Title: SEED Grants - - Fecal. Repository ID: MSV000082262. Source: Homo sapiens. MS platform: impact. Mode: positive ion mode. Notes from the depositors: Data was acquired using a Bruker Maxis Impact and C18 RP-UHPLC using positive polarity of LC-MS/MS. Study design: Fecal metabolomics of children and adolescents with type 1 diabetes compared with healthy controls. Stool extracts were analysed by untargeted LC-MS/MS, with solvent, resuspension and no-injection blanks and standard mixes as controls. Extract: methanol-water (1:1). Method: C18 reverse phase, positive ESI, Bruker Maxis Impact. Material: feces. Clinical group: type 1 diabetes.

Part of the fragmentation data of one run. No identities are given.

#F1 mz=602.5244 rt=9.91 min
602.5253 100
324.2119 45
599.4618 17
267.1389 14
319.2313 13
600.4178 12
317.1795 12
600.4598 11
325.2139 9
315.1666 8
319.2019 7
600.0773 7
321.2473 6
174.0688 5

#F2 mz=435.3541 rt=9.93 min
435.3565 100
365.1419 17
433.2628 15
333.2834 12
184.8930 11
158.9687 8

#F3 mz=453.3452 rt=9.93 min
453.3445 100
450.4208 31
451.4221 24
188.0481 8
187.0421 6
189.0547 5
451.3574 3
451.2643 3

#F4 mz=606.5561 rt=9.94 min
606.5569 100
604.5411 14
603.4495 10
324.2119 9
604.4579 6
603.5157 4
267.1398 3
325.2145 2
469.3353 1
142.9424 1
89.9697 1
603.3719 1
268.1466 1
588.4936 1

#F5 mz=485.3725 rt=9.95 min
485.3724 100
201.0933 76
284.3037 44
466.4724 33
483.4409 29
200.2056 25
266.2917 22
467.4792 14
483.3922 12
202.0964 10
482.4355 6
482.3862 6
285.3050 6
256.2715 5

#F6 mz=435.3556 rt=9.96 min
435.3550 100
184.8947 11
365.1461 10
433.4562 8
433.2730 8
161.0200 7

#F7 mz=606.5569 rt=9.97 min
606.5571 100
604.5395 13
603.4500 10
324.2126 10
604.4522 8
267.1397 2
325.2177 2
604.4014 1
326.2215 1
164.9234 1
174.0671 1
265.9723 1
142.9413 1
224.0947 1

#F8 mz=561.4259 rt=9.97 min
561.4263 100
559.4170 11
275.1320 9
559.5286 6
279.1659 5
276.1374 3
558.4291 2
275.1657 2
558.5264 2
559.1410 2
262.2581 2
279.2359 2
282.2946 1
277.1476 1

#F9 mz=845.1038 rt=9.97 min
845.1036 100
841.9367 17
842.2717 14
841.6025 13
842.6086 7
842.9389 4
843.5967 3
679.4731 1
843.2710 1
447.3053 1
505.3422 1
621.4346 1
815.5736 1
737.5158 1

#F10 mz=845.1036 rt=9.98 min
845.1031 100
841.9382 13
842.2715 10
841.6016 9
842.6047 6
843.5963 3
842.9449 2
563.3911 1
505.3475 1
117.0940 1
679.4824 1
621.4276 1
447.3026 1
389.2639 1

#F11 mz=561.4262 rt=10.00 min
561.4256 100
559.4120 8
559.4484 6
559.5314 6
275.1354 6
262.2598 2
558.4442 2
558.5176 2
559.3052 2
90.9777 2
240.9248 2
266.2890 2
303.1945 2
264.2744 1

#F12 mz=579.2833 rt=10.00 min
577.4932 100
164.9249 57
295.2312 13
323.2639 13
142.9420 12
564.5459 5
576.4875 4
324.2661 4
284.3059 4
576.4238 4
194.0862 3
296.2373 2
548.5528 2
166.9220 2

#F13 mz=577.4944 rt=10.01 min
577.4930 100
164.9244 26
575.4771 24
295.2310 16
323.2639 15
321.2487 10
142.9423 8
324.2681 4
296.2345 3
293.2157 3
194.0858 2
322.2541 2
337.1154 2
574.4302 2

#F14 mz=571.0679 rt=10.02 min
571.0656 100
321.2473 8
164.9240 6
315.1637 5
293.2170 2
569.4407 2
316.1659 2
568.4774 2
569.4885 1
569.3315 1
389.2578 1
344.2537 1
317.1772 1
285.1536 1

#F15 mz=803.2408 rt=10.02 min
803.2403 100
599.4783 5
801.5618 3
800.5574 3
496.3438 2
525.3622 2
467.3184 2
467.8171 2
801.0554 2
600.4794 2
554.3832 2
583.4095 2
438.2961 1
117.0942 1

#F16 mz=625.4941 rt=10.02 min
622.0441 100
625.4952 63
623.4783 37
623.0459 26
540.0161 14
477.9954 6
622.5289 5
558.0252 5
456.0034 4
622.4642 4
346.2560 3
393.9831 3
343.2276 3
226.9555 3

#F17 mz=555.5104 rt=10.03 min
142.9414 100
237.2267 34
265.2585 33
219.2169 24
553.4375 17
247.2490 15
149.1359 14
552.4883 14
299.2656 13
255.2365 13
271.2299 12
153.1329 11
135.1219 11
163.1533 10

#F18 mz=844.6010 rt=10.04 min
844.6019 100
841.9356 5
842.2693 4
841.5984 3
842.6064 2
621.4313 1
505.3468 1
679.4768 1
842.9359 1
563.3850 1
447.3041 1
389.2584 1
737.5194 1
795.5569 1

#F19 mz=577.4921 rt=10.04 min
575.4778 100
577.4921 68
293.2160 34
321.2480 29
164.9247 11
295.2318 10
323.2636 9
294.2185 6
322.2520 6
142.9418 4
324.2658 2
296.2353 2
194.0857 1

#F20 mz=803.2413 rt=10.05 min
803.2404 100
599.4678 3
467.3175 2
800.5517 2
801.5667 2
438.2987 2
496.3411 2
597.4640 2
467.8260 2
525.3633 2
409.2810 2
380.2555 1
801.0616 1
554.3892 1

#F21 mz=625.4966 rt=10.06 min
622.0428 100
625.4941 77
623.4795 42
623.0429 28
540.0146 14
621.9818 7
343.2317 6
477.9977 5
558.0270 5
622.4884 5
226.9577 4
275.1697 4
541.0188 3
331.9620 3

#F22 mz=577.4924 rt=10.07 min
575.4769 100
577.4923 84
321.2483 35
293.2161 30
295.2313 16
323.2630 13
164.9249 9
322.2515 6
294.2196 4
296.2342 3
142.9424 2
324.2678 2
194.0867 1

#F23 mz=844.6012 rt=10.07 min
844.6016 100
841.9362 5
842.2700 3
841.6012 3
842.6050 2
389.2595 1
447.3018 1
505.3469 1
679.4777 1
563.3907 1
621.4337 1
117.0932 1
842.9421 1

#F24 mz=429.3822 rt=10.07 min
165.0952 100
429.3817 28
177.0956 28
205.1272 26
158.9680 24
163.1164 17
191.1112 17
219.1453 16
90.9782 15
226.9566 15
137.1003 10
427.3524 10
149.1007 10
166.0981 10

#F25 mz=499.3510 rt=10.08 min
499.3513 100
299.2020 15
243.1418 12
215.1105 11
245.1553 10
90.9787 10
158.9677 7
496.4597 7
327.2370 6
478.4430 6
226.9567 5
217.1237 4
496.4068 4
497.3157 4

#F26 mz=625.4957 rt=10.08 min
625.4936 100
622.0416 81
623.4794 45
623.0453 20
540.0165 10
622.4639 7
558.0292 6
478.0004 5
622.5289 5
455.9974 4
317.1780 4
343.2305 3
393.9748 3
226.9586 3

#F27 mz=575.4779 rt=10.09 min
575.4776 100
293.2159 52
321.2479 25
294.2197 10
164.9248 8
295.2309 6
322.2535 5
323.2635 4
573.4355 2
142.9418 2
572.0703 2
194.0863 1
337.1100 1
291.2003 1

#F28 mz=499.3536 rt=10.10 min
499.3509 100
215.1104 18
299.2022 11
327.2316 10
245.1553 9
158.9696 8
226.9549 7
496.4029 5
217.1257 5
497.4579 4
497.3752 4
496.4459 4
480.4753 4
478.4424 3

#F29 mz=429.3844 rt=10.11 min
165.0950 100
429.3833 20
191.1103 17
205.1265 16
149.1013 14
177.0944 14
163.1159 14
219.1433 12
166.0993 10
158.9690 10
90.9783 7
233.1613 7
261.1913 5
201.1340 5

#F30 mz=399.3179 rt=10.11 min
399.3183 100
396.4685 16
397.4698 11
261.1174 3
397.2949 3

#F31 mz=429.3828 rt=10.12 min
165.0952 100
177.0956 23
429.3843 16
205.1278 15
191.1120 14
163.1150 13
166.0994 11
149.0991 10
219.1450 7
175.1154 6
137.0981 5
177.1328 5
201.1326 5
135.0838 4

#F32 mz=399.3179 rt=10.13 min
399.3169 100
396.4671 18
397.4710 6

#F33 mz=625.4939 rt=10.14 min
625.4930 100
622.0425 78
623.4778 49
623.0451 18
344.2643 14
622.4654 12
540.0193 8
343.2292 8
317.1787 6
345.2520 5
622.5246 5
558.0247 4
478.0015 3
327.2376 2

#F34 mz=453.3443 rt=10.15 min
187.0413 100
453.3448 13
188.0447 11
205.0520 5
450.4197 2
451.4174 2

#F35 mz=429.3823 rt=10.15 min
165.0951 100
177.0952 18
191.1114 18
429.3821 18
163.1162 18
205.1277 18
149.0999 13
166.0985 12
219.1428 10
137.0994 6
233.1592 6
247.1754 4
175.1167 4
135.0844 4

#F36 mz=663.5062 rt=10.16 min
663.5057 100
421.2767 10
576.4769 9
661.4802 5
645.4971 4
577.4767 4
660.5181 3
422.2775 3
660.5850 2
660.6964 1
558.4633 1
377.2398 1
597.4611 1
334.2422 1

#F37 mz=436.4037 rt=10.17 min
436.4039 100
434.3880 11
433.4579 3

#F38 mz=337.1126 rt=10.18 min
337.1131 100
335.1914 18
334.3399 2

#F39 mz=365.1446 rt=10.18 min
365.1442 100
90.9783 12
158.9680 5
243.1040 4
226.9545 3
184.8912 2
363.1768 2
105.0344 2
163.0782 2
349.2154 2

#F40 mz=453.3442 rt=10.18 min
187.0410 100
453.3441 13
188.0443 10
205.0520 5
450.4181 2
451.4184 2
189.0453 1

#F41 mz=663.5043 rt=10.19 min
663.5055 100
576.4724 11
421.2763 9
661.4888 9
660.4946 5
645.4954 4
422.2811 4
577.4781 3
164.9258 3
334.2390 2
625.4847 2
128.0335 2
343.2337 2
226.9577 2

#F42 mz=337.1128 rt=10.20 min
337.1126 100
335.1915 12
334.3300 3

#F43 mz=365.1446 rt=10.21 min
365.1443 100
90.9782 16
243.1058 7
158.9686 7
226.9586 7
105.0349 3

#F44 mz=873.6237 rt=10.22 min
873.6230 100
621.4344 1
679.4767 1
563.3864 1
447.3029 1
175.1373 1
737.5168 1
117.0932 1
389.2596 1
505.3446 1
795.5692 1

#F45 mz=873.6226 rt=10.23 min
873.6224 100
447.3033 1
679.4758 1
563.3909 1
117.0930 1
505.3469 1
621.4329 1
737.5204 1
795.5564 1
389.2629 1
215.1495 1

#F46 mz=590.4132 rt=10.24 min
590.4133 100
142.9426 4
587.5592 2
588.4505 2
164.9235 1
389.2589 1
447.3041 1
588.5701 1
532.4861 1
563.3897 1
587.4351 1
505.3505 1
321.2517 1
511.2895 1

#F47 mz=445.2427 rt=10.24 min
443.3442 100
445.2444 39
389.1796 20
315.1010 11
442.4464 7
333.1101 7
179.0717 5
443.4523 5
371.1714 3
139.0794 3

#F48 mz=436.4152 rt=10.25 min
150.1308 100
434.3885 50
418.4131 34
95.0758 14
419.4191 13
123.1204 13
133.1063 13
105.0730 11
433.4575 10
122.1001 10

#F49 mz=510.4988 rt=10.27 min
264.2749 100
236.2429 43
265.2774 24
282.2855 20
252.2738 13
142.9418 13
508.4632 10
507.4788 9
237.2456 8
254.2530 7
490.4498 6
224.2427 5
283.2881 4
492.4836 4

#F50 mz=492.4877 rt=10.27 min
264.2748 100
476.4377 75
236.2436 55
477.4396 25
265.2787 23
187.0409 19
252.2749 17
282.2903 13
490.4265 12
489.4415 8
254.2508 6
189.0943 6
224.2458 6
205.0505 6

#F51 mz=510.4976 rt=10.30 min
264.2748 100
236.2428 40
282.2859 18
265.2777 17
508.4667 14
507.4783 10
142.9424 10
252.2760 9
508.4279 9
254.2545 7
237.2462 7
490.4496 6
224.2422 4
253.2806 3

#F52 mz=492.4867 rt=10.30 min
264.2758 100
476.4344 47
236.2438 41
265.2768 22
477.4394 18
282.2869 14
252.2756 11
489.4304 8
490.4209 8
224.2416 6
187.0434 6
254.2519 6
283.2902 5
237.2450 5

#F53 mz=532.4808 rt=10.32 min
532.4793 100
262.2603 17
264.2740 7
236.2430 6
530.4548 4
165.0960 3
280.2683 3
530.4000 3
529.3937 2
518.5000 2
529.4537 2
224.2442 2
250.2597 2
252.2716 2

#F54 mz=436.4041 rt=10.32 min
436.4026 100
434.3882 12

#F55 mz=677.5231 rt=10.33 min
677.5222 100
365.1437 76
337.1122 30
366.1478 17
675.5336 15
675.5153 15
435.2924 14
590.4901 9
338.1174 8
674.5447 8
675.4507 7
391.2503 6
675.1985 3
436.2869 2

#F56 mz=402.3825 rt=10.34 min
402.3819 100
400.3177 43
399.3189 28
369.3545 14
95.0880 11
133.1050 8
129.9900 8
161.1377 7
123.1198 7
175.1506 6
149.1370 6
147.1161 6
337.1153 6
370.3655 5

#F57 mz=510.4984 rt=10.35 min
508.4659 100
264.2747 63
490.4498 62
507.4796 54
142.9408 38
236.2417 24
491.4551 20
265.2777 11
252.2773 9
201.0947 9
282.2884 9
508.5936 7
492.4577 6
491.4083 5

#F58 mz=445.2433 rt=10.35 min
443.3415 100
445.2414 38
179.0722 16
389.1779 13
402.3785 8
259.0413 8
333.1157 8
315.1019 8
442.4504 8
443.4580 4
371.1682 4
390.1807 3
277.0495 3

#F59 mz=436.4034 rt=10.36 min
436.4036 100
434.3900 8
434.4683 2

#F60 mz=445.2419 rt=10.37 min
443.3448 100
445.2422 17
259.0436 10
179.0729 9
442.4501 9
315.1042 7
389.1774 7
333.1190 7
343.1729 4
443.4496 4
443.2689 4
390.1795 3
402.3802 3
147.1201 3

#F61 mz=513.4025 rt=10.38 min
142.9423 100
513.4036 71
201.0938 55
264.2740 22
510.4663 21
511.4503 19
202.0968 17
492.4539 17
236.2449 16
494.5052 11
284.3066 7
493.4629 7
133.1037 6
477.5033 6

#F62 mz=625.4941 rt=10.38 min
622.0403 100
625.4930 85
558.4976 45
623.0444 24
623.4786 20
559.4990 16
345.2460 16
623.5358 12
540.0150 11
622.5182 8
622.4336 6
341.2115 5
560.4989 4
346.2500 4

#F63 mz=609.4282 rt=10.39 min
609.4269 100
606.4918 5
607.4673 5
606.5410 5
606.4689 5
607.5407 4
607.9243 3
471.3487 2
292.3073 2
447.3045 2
142.9426 2
315.1623 1
505.3413 1
389.2610 1

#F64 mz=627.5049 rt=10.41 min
625.4932 100
627.5076 82
625.4339 29
558.4989 27
624.4387 16
345.2461 16
624.5384 7
559.5023 7
624.1028 6
347.2650 5
624.7778 5
346.2527 4
317.1786 4
226.9576 4

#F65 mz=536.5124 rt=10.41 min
236.2419 100
264.2747 43
262.2580 27
237.2458 17
534.4771 15
254.2527 14
533.4724 10
265.2799 10
224.2407 9
282.2862 7
518.5024 6
255.2569 6
263.2632 6
280.2693 5

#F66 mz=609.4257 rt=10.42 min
609.4253 100
607.4948 3
606.5278 3
606.5006 2
607.5389 2
471.3517 2
447.2942 1
301.1494 1
389.2641 1
505.3487 1
607.9139 1
563.3908 1
351.2347 1
409.2702 1

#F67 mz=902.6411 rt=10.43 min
902.6411 100
899.9722 2
899.6453 2
900.3096 1
679.4663 1
621.4335 1
563.3837 1
900.6799 1
699.5065 1
900.6454 1
365.1428 1
737.5066 1
447.3067 1
226.9581 1

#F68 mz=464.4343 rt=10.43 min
464.4350 100
462.4137 13
462.3676 3
149.1137 2

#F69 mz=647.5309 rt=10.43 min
647.5322 100
645.5128 61
337.2414 40
337.1122 39
363.2568 19
644.5101 12
164.9246 10
225.1138 9
578.5191 9
335.2271 8
338.2443 7
333.1711 7
584.5140 6
363.2281 5

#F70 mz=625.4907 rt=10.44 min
622.0402 100
625.4922 96
558.4941 38
623.0428 23
623.4778 23
623.5311 14
345.2453 14
540.0144 12
622.4427 10
622.5233 10
559.4985 9
343.2281 8
477.9948 8
622.9426 6

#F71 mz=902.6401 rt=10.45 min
902.6404 100
899.9728 1
679.4721 1
621.4279 1
899.6387 1
900.6574 1
563.3889 1
505.3457 1
157.1071 1
900.3061 1
186.1289 1
737.5112 1
99.0821 1
447.2982 1

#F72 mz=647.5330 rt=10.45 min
647.5323 100
645.5093 43
337.1120 37
337.2414 34
363.2571 13
644.5106 9
225.1134 8
164.9234 8
338.2426 8
335.2250 6
578.5214 6
338.1165 6
333.1730 5
584.5104 4

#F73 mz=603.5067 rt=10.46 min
603.5063 100
321.2462 51
322.2496 10
601.4901 3
600.4404 2
323.2577 2
319.1975 1
316.1653 1
534.4941 1
315.1640 1
317.1772 1
409.2747 1
438.2960 1
467.3174 1

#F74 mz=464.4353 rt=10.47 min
464.4334 100
462.4163 16
461.3899 3
90.9780 2

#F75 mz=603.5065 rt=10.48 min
603.5068 100
321.2463 58
322.2498 12
323.2585 3

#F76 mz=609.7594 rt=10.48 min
609.7587 100
606.5249 45
607.5269 17
323.2604 7
324.2643 6
322.2495 2
605.5236 1
447.3032 1
325.2651 1
321.2441 1
563.3818 1
505.3481 1
329.2102 1
409.2817 1

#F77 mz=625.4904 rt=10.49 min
343.2290 100
625.4920 75
345.2439 60
622.0378 31
344.2316 19
327.2337 19
346.2488 11
623.0412 9
540.0109 4
623.5288 4
623.4843 3
328.2369 3
558.4939 3
317.1807 3

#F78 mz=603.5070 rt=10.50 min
603.5071 100
321.2467 66
323.2621 21
322.2500 14
324.2658 3

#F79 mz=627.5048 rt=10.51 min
345.2446 100
627.5045 79
625.4984 50
343.2286 44
327.2344 24
346.2481 22
317.1785 10
344.2329 9
328.2358 4
624.5118 2
347.2542 2
315.1671 2
558.4983 2
318.1832 1

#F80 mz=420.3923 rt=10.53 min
390.3804 100
420.3921 49
264.2743 33
391.3846 32
252.2730 9
276.2716 8
392.3888 7
282.2826 6
265.2754 6
139.1148 5
402.3797 5
390.3239 3
141.1278 3
403.3770 3

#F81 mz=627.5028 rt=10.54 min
345.2448 100
627.5056 80
343.2288 62
625.4997 52
346.2470 21
327.2347 21
317.1769 16
344.2323 12
328.2353 4
318.1847 3
315.1627 2
347.2520 2
624.4842 2
321.2453 1

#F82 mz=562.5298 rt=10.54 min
264.2744 100
262.2581 61
265.2782 23
282.2825 19
263.2618 15
252.2732 14
280.2705 11
559.5261 10
283.2864 7
560.5004 7
250.2570 6
559.4441 6
560.4561 5
544.5205 5

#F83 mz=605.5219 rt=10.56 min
605.5221 100
603.5065 39
323.2620 32
321.2463 26
324.2654 7
322.2496 5
325.2671 1
305.2513 1

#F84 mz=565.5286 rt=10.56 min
262.2586 100
264.2738 76
263.2630 22
562.4565 20
265.2678 20
280.2680 14
282.2842 12
252.2740 9
563.4604 8
250.2578 7
121.1048 6
97.1037 6
135.1183 5
281.2727 5

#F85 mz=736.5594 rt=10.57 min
736.5599 100
733.5372 4
454.3007 4
627.5063 3
661.5324 3
733.4857 2
734.5275 2
345.2408 2
718.5425 1
455.3068 1
628.5141 1
733.2324 1
436.2899 1
662.5325 1

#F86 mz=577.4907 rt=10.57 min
575.4758 100
577.4908 54
293.2149 40
575.4277 33
291.1994 11
265.1850 8
267.1990 8
164.9226 7
574.4470 7
321.2411 6
299.2627 6
574.4919 6
141.1326 4
294.2137 4

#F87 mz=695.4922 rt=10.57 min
627.5057 100
345.2442 61
628.5076 45
327.2321 12
693.5685 10
346.2496 10
629.5126 9
625.4878 7
414.3097 6
693.4773 5
692.5793 5
695.5020 5
692.4758 4
114.0698 4

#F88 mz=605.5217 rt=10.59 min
605.5214 100
323.2615 36
603.5052 20
321.2460 12
324.2662 7
322.2503 2
305.2512 1
325.2674 1
602.4980 1
319.1947 1

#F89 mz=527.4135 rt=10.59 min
327.2327 100
527.4147 60
245.1539 50
328.2369 24
250.2572 18
264.2729 13
246.1566 9
525.4835 7
251.2617 6
265.2750 5
299.2015 5
273.1831 4
507.4784 4
524.4907 4

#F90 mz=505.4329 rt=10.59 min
505.4323 100
490.4487 82
488.4401 17
491.4530 14
250.2578 12
264.2708 8
503.4459 6
305.2486 6
489.4405 6
502.4607 6
502.4203 4
492.4544 4
503.3911 3
223.1798 3

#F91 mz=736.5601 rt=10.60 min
736.5600 100
734.5666 4
454.3005 3
733.7293 3
733.5497 3
733.4882 3
734.5363 3
529.4234 3
661.5214 2
718.5441 2
703.5512 2
732.9816 2
733.2331 2
455.2963 2
